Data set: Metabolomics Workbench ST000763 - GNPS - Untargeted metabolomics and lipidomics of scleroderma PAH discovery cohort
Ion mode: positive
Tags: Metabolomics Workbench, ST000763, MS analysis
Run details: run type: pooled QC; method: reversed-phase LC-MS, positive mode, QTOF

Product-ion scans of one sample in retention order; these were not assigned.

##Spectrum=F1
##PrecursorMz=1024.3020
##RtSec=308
mz                  Relative intensity
1024.3037           89
972.4029            13
962.5734            7
698.5611            6
698.5243            31
697.5258            100
676.5547            44
675.5449            79
638.4785            8
638.4678            8
638.4313            8
184.0718            26
104.1079            4

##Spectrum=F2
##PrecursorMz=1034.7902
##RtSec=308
mz                  Relative intensity
1034.7899           82
697.5244            100
643.2958            8
638.4487            15
514.4603            7

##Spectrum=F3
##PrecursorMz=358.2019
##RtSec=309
mz                  Relative intensity
358.2030            18
341.0951            100
313.1475            9
256.9674            15
196.9246            4

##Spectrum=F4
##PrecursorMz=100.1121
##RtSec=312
mz                  Relative intensity
100.1142            75
83.0878             78
55.0576             100

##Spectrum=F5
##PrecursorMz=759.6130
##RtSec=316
mz                  Relative intensity
759.6027            24
701.5591            100
184.0737            26

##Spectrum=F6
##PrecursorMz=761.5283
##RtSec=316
mz                  Relative intensity
731.5210            8
723.5406            13
703.5648            100
702.5611            15
185.0759            7
184.0734            25

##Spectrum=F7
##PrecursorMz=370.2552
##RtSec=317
mz                  Relative intensity
370.2578            100
363.1298            2
361.2523            28
355.2426            3
331.7185            2
325.2823            2
320.2238            2
308.2598            2
264.2679            3
262.2523            11
239.1440            3
222.0186            7
184.0705            2
162.9474            21
136.9320            3
118.9205            4
101.1154            2
100.1188            1
100.1125            2
86.0939             2

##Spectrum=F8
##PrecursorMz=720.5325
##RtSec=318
mz                  Relative intensity
720.5293            13
621.3467            100

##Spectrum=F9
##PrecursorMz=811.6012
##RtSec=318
mz                  Relative intensity
811.6022            100
793.6085            4
793.5723            4
781.5317            1
753.5906            4
753.5305            1
753.5134            4
753.3691            1
752.5229            2
726.5461            3
725.5483            1
723.5728            1
723.5392            2
641.5068            1
628.5570            1
626.5315            5
626.5098            2
540.4713            1
340.2928            1
185.0681            1
184.0719            12
159.1123            1

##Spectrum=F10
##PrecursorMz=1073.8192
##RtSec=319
mz                  Relative intensity
1073.8154           77
724.5392            6
723.5397            100
664.4664            14

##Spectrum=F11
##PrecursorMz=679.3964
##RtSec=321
mz                  Relative intensity
621.3463            10
619.1841            4
186.0784            8
185.0760            25
184.0733            100
59.0633             29

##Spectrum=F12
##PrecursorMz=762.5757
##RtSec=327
mz                  Relative intensity
762.5796            71
704.5219            100
689.5626            5
184.0728            23

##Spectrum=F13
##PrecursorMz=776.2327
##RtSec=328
mz                  Relative intensity
776.2294            100
741.1960            14
717.4491            4
689.5615            2
617.1824            12
616.1814            3
593.4476            3
519.1382            4
503.1103            12
445.1213            19
429.0870            18
415.0348            2
389.1107            2
371.1018            35
355.0688            32
341.0193            11
297.0822            4
281.0510            12
266.9964            4
223.0648            5
185.0753            4
184.0737            12

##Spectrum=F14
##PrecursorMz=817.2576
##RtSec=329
mz                  Relative intensity
817.2686            100
800.5590            5
800.5225            69
782.5117            5
759.5732            54
758.5608            20
744.4655            6
730.5439            19
711.5513            10
688.3947            8
614.1762            9
582.3516            9
576.2654            10
564.3464            5
470.2212            28
346.1734            7
318.1815            6
220.1753            6
219.1721            60
184.0724            19
179.1066            32
59.0641             17

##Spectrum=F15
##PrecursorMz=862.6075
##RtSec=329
mz                  Relative intensity
862.6022            27
804.5555            100
184.0724            10

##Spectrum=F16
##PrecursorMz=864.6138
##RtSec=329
mz                  Relative intensity
806.5652            100
805.5712            6
805.5397            6
184.0729            9

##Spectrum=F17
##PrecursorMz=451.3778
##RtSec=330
mz                  Relative intensity
451.3794            100
409.3338            39
391.3230            14
373.3074            11
352.3611            11
335.2607            4
321.2443            10
317.2528            4
307.2267            10
293.2102            9
265.1784            9
251.1659            6
247.1732            6
233.1532            5
219.1369            5
193.1219            5
191.1055            5
179.1065            6
177.0931            13
165.0883            13
163.0766            5
151.0757            9

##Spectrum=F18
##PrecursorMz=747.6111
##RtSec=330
mz                  Relative intensity
747.6013            100
729.5936            3
689.5592            80
184.0732            43

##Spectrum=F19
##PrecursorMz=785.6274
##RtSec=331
mz                  Relative intensity
768.5520            16
767.5683            5
750.5353            9
727.5745            100
666.5098            5
626.5099            5
605.2941            6
310.3112            31
220.1792            19
219.1743            41
184.0728            51

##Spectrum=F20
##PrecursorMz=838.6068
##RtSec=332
mz                  Relative intensity
838.6084            29
780.5529            100
753.5253            5
184.0737            10

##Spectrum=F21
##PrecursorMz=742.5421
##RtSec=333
mz                  Relative intensity
742.5450            100
731.5369            1
683.4824            11
682.4757            1
559.4905            5
558.4900            1
184.0739            13

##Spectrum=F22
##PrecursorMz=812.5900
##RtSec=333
mz                  Relative intensity
812.5961            40
754.5381            100
184.0733            17

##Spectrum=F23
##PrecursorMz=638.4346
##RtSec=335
mz                  Relative intensity
638.4305            100
621.3112            91
565.2521            17
509.1830            16
453.1238            4
88.1132             20

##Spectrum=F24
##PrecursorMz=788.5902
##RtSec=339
mz                  Relative intensity
788.5938            39
730.5402            100
184.0727            17

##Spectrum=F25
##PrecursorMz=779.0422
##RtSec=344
mz                  Relative intensity
779.0384            39
757.5476            4
726.5640            6
725.5592            6
720.4644            29
719.4634            100
704.5756            5
596.4741            19
595.4710            88
574.4948            5
573.4878            26
465.2333            4
184.0733            12
146.9820            12

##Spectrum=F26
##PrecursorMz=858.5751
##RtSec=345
mz                  Relative intensity
858.5800            100
841.4642            1
814.5327            1
814.5147            2
800.5782            12
798.4881            2
779.5569            1
766.5713            1
759.5699            5
758.5591            10
757.5602            20
756.5512            5
726.5502            1
573.4792            1
544.3366            2
185.0775            1
184.0717            9
59.0632             1

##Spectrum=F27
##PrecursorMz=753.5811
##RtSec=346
mz                  Relative intensity
753.5782            100
744.4752            2
743.4720            3
743.4528            1
726.5565            15
725.5571            17
704.5770            11
703.5793            13
694.4587            2
667.4880            3
666.4830            5
620.4842            2
619.4653            3
542.4894            1
185.0739            1
184.0734            30

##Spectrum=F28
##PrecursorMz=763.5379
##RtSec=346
mz                  Relative intensity
733.5435            5
725.5598            8
705.5834            100
704.5815            16
666.4790            5
622.4949            5
185.0757            7
184.0737            22

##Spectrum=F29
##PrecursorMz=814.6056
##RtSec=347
mz                  Relative intensity
814.6064            25
756.5560            100
184.0733            14

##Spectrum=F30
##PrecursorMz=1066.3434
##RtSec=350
mz                  Relative intensity
1066.3495           69
726.5600            33
725.5579            63
704.5776            46
703.5748            100
667.4889            7
666.4862            9
542.4935            5
184.0737            19

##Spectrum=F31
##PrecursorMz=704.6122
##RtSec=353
mz                  Relative intensity
686.5686            9
185.0763            36
184.0731            100
125.0002            5

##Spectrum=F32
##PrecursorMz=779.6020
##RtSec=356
mz                  Relative intensity
720.4706            100
719.4708            10
596.4747            91
595.4704            15
574.4921            15
184.0733            21
146.9814            9

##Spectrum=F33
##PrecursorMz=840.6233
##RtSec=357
mz                  Relative intensity
840.6190            27
782.5712            100
184.0732            12

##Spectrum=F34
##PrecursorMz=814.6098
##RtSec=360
mz                  Relative intensity
756.5562            100
673.5203            5
629.5422            14
184.0737            15

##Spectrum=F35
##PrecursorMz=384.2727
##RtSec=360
mz                  Relative intensity
384.2728            100
375.2699            21
367.3663            1
367.2500            4
366.1729            5
322.2465            4
297.2326            3
285.1393            2
262.2529            16
256.1689            4
255.1252            7
222.0202            8
213.1572            3
184.0730            2
163.9539            3
162.9470            21
100.1128            6
88.1134             8
86.0987             2
59.0693             2
58.0712             1

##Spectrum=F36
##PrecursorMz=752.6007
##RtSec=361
mz                  Relative intensity
693.5032            100
692.5043            11
569.5114            52
568.5091            9

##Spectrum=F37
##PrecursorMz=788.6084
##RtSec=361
mz                  Relative intensity
730.5909            100
729.5865            7
729.5006            5
647.5052            17
603.5345            100
185.0756            4
184.0730            48

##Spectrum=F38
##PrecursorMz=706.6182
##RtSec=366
mz                  Relative intensity
185.0768            22
184.0737            100

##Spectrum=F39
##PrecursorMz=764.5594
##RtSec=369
mz                  Relative intensity
623.5038            100
579.5357            18
184.0734            16

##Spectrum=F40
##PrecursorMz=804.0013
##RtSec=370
mz                  Relative intensity
784.5776            46
783.5743            94
782.5699            100
758.5693            26
745.4797            52
621.4831            50
599.5021            6
185.0779            10
184.0738            74

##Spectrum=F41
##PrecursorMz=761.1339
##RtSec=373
mz                  Relative intensity
186.0779            12
185.0764            29
184.0736            100
125.0002            4

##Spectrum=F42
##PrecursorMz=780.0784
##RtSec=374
mz                  Relative intensity
760.5748            47
759.5694            100
758.5640            60
721.4775            22
597.4896            18
575.5075            4
185.0760            6
184.0733            51

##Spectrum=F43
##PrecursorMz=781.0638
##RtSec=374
mz                  Relative intensity
762.5872            4
761.5839            15
760.5675            12
759.5734            15
758.5696            21
722.4781            44
721.4788            100
598.4854            25
597.4889            95
576.5043            8
575.5075            28
185.0744            5
184.0727            42
146.9824            16

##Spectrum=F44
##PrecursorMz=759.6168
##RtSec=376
mz                  Relative intensity
757.1506            17
497.3444            4
185.0758            39
184.9625            6
184.0733            100
125.0006            11
86.0984             5

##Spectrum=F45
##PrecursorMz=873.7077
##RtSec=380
mz                  Relative intensity
786.5912            65
785.6165            5
785.5845            7
758.5689            100
605.5528            5
558.3793            4
184.0728            19

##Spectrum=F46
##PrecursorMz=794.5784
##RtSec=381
mz                  Relative intensity
794.5835            100
787.5991            7
786.5835            20
785.5842            20
784.5823            15
782.5711            4
781.5499            1
780.5526            5
777.5657            3
758.5751            2
653.5532            7
625.5197            2
605.5515            31
186.0756            2
185.0771            3
184.0728            19

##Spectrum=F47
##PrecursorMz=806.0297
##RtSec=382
mz                  Relative intensity
803.9882            10
786.5947            45
785.5858            100
784.5875            58
759.5878            8
758.5719            4
747.5665            10
747.5010            28
746.4706            5
623.5458            5
623.5039            15
601.5139            5
184.0717            92

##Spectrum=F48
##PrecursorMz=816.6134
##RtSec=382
mz                  Relative intensity
781.5673            4
758.5693            100
675.5337            7
631.5644            6
184.0730            19

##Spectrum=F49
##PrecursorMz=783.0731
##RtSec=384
mz                  Relative intensity
781.5589            6
780.5549            7
759.5724            5
758.5712            6
184.0731            100

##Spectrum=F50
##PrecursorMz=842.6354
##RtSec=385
mz                  Relative intensity
842.6359            23
784.5861            100
184.0730            12

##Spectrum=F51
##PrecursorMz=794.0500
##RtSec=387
mz                  Relative intensity
786.5920            56
785.5880            100
784.5854            67
185.0768            6
184.0735            49

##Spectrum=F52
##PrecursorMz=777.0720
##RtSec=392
mz                  Relative intensity
777.0673            100
773.5848            5
772.6068            3
772.5774            4
759.5844            3
758.5613            2
757.5484            4
756.5378            5
735.4800            1
718.5745            3
710.4773            2
648.9415            2
635.5428            3
601.5113            2
548.5554            2
528.3494            3
502.3236            2
478.3305            4
472.2667            2
186.0772            3
185.0750            2
184.0735            8

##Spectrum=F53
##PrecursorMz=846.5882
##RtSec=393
mz                  Relative intensity
846.5988            100
788.5989            3
787.5927            1
787.4637            2
786.4803            8
773.5746            1
764.5579            5
759.5700            13
758.5688            3
746.5778            1
731.5994            1
705.4770            1
663.4559            1
536.3680            1
367.1946            2
185.0750            1
184.0726            13

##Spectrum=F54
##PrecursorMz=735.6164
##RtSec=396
mz                  Relative intensity
733.2233            7
185.0761            39
184.0730            100
125.0001            5

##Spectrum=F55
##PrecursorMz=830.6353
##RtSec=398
mz                  Relative intensity
772.5865            100
771.4849            11
743.5734            10
647.4963            9
185.0770            7
184.0728            57

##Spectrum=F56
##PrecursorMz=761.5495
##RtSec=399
mz                  Relative intensity
759.1570            15
185.0755            36
184.9613            4
184.0730            100
125.0004            9

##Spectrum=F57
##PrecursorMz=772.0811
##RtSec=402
mz                  Relative intensity
772.0757            28
761.5869            100
760.5831            99
724.4960            12
723.4947            16
600.5051            7
599.5009            11
504.3457            4
185.0763            9
184.0731            88

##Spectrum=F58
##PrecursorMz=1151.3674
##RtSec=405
mz                  Relative intensity
1151.3574           57
783.5782            11
782.5665            100
761.5871            8
760.5841            88
184.0736            8

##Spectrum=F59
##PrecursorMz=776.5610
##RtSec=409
mz                  Relative intensity
776.5689            100
758.5453            1
635.5422            11
484.2775            1
416.2944            5
390.2771            7
389.3030            1
387.2903            12
361.2737            8
186.0756            1
185.0802            1
184.0728            8

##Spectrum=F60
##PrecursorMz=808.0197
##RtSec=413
mz                  Relative intensity
788.6049            44
787.6022            100
786.5963            72
749.5110            13
625.5184            7
185.0748            5
184.0726            47

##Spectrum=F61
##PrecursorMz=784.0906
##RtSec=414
mz                  Relative intensity
185.0757            6
184.0731            100

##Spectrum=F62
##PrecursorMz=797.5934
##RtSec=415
mz                  Relative intensity
787.6064            4
786.6001            90
749.5085            13
625.5175            8
185.0762            13
184.0734            100

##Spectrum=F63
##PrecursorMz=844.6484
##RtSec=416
mz                  Relative intensity
844.6478            26
786.6012            100
184.0737            12
